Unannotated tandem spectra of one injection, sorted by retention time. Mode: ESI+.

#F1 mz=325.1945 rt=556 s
Ion m/z,relative abundance
325.1964,100
137.0051,11
235.1075,10
279.9101,9
256.2589,8
309.0406,8
323.2579,8
280.9184,6
323.1684,6
290.2939,2

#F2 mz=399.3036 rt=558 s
Ion m/z,relative abundance
399.3050,100
365.3180,13
233.0466,10
261.1073,9
337.0926,6
397.3520,6
397.2787,5
396.3736,4
284.9854,4

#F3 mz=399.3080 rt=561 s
Ion m/z,relative abundance
399.3110,100
163.0766,11
97.0612,11
99.0439,10
337.1067,10
397.3350,10
355.3313,10
298.2112,9
132.1001,8

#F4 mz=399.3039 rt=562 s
Ion m/z,relative abundance
399.3051,100
397.2816,21
187.1097,18
397.3344,18
165.1621,17
177.1482,13
284.1724,9
337.1100,9
397.3619,8
397.2133,8

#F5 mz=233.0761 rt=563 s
Ion m/z,relative abundance
233.0776,100
188.0822,16
104.9910,12
185.0401,7
192.8738,7

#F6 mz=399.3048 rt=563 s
Ion m/z,relative abundance
399.3100,100
299.1432,21
397.3247,20
262.2612,17
372.2376,16
261.2651,15
273.2593,15
396.3554,15
309.2639,13
396.8648,13

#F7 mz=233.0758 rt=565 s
Ion m/z,relative abundance
233.0722,100
122.0859,9
124.0729,8
202.0617,5

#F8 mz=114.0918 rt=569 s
Ion m/z,relative abundance
114.0907,100
114.0548,13
114.0665,12

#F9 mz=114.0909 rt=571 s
Ion m/z,relative abundance
114.0908,100
95.0608,12

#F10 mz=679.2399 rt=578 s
Ion m/z,relative abundance
365.1343,100
337.1016,49
366.1392,35
338.1109,23
677.5128,5
367.1516,5
189.1028,4
283.2594,4
335.1823,4
195.1113,3

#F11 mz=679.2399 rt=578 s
Ion m/z,relative abundance
365.1325,100
337.1002,47
366.1319,28
338.1030,18
339.1107,7
663.4504,4
367.1477,4
677.5045,4
664.5146,4
510.3803,3

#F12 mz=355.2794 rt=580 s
Ion m/z,relative abundance
353.3536,100
223.1094,41
353.2656,34
297.1688,31
353.1222,22
294.1922,19

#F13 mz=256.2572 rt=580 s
Ion m/z,relative abundance
256.2573,100
191.1671,19
237.1201,17
109.1050,17
211.0510,13

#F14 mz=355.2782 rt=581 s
Ion m/z,relative abundance
355.2804,100
229.0750,10
155.0817,9
239.2382,8
353.3579,8
327.2027,6
268.2316,4

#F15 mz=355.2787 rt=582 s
Ion m/z,relative abundance
301.1828,100
297.2372,89
337.2694,74
353.2790,67
231.2131,48
207.1038,35

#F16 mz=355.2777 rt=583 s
Ion m/z,relative abundance
355.2799,100
298.8136,10
353.1938,9
107.0861,8
313.0279,7
215.1459,7
315.0237,6
335.1558,5
314.3216,2

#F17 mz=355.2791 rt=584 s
Ion m/z,relative abundance
355.2778,100
353.2572,21
261.2292,8
217.0461,7
163.1090,7
335.2050,7
254.1562,6
281.1933,6
279.2356,4
180.8400,3

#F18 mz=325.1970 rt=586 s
Ion m/z,relative abundance
191.1829,100
283.0974,74
323.2014,73
258.8959,60
267.1796,55

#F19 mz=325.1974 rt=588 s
Ion m/z,relative abundance
325.1952,100
237.0397,16
249.8918,11
194.9978,8
86.9995,5

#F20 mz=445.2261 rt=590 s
Ion m/z,relative abundance
445.2234,100
443.3367,32
389.1793,15
241.1694,14
233.0896,13
377.0312,13
233.0566,13
259.0349,11
204.9200,10
443.2365,10

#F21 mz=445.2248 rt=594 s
Ion m/z,relative abundance
443.3335,100
445.2297,98
315.0958,32
180.0966,30
233.0391,27
216.9004,25
315.1167,24
424.2963,19
243.1004,18
345.1824,17

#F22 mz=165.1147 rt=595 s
Ion m/z,relative abundance
165.1109,100
124.0665,18
84.0521,11
105.0652,10
124.0910,7
149.0920,6
148.0859,3

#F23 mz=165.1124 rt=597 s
Ion m/z,relative abundance
165.1091,100
148.0876,29
115.9657,19
102.9476,16
137.0693,15
119.9973,14
107.0540,13
154.9864,9
117.9398,7
149.0885,7

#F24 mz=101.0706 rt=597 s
Ion m/z,relative abundance
101.0712,100
100.1195,8

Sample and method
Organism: Homo sapiens
Instrument: maXis
Method: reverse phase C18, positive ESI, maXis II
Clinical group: deceased
Extract: 80% methanol
Material: skin swab
Treatment: decomposition of donor body outdoors
Study: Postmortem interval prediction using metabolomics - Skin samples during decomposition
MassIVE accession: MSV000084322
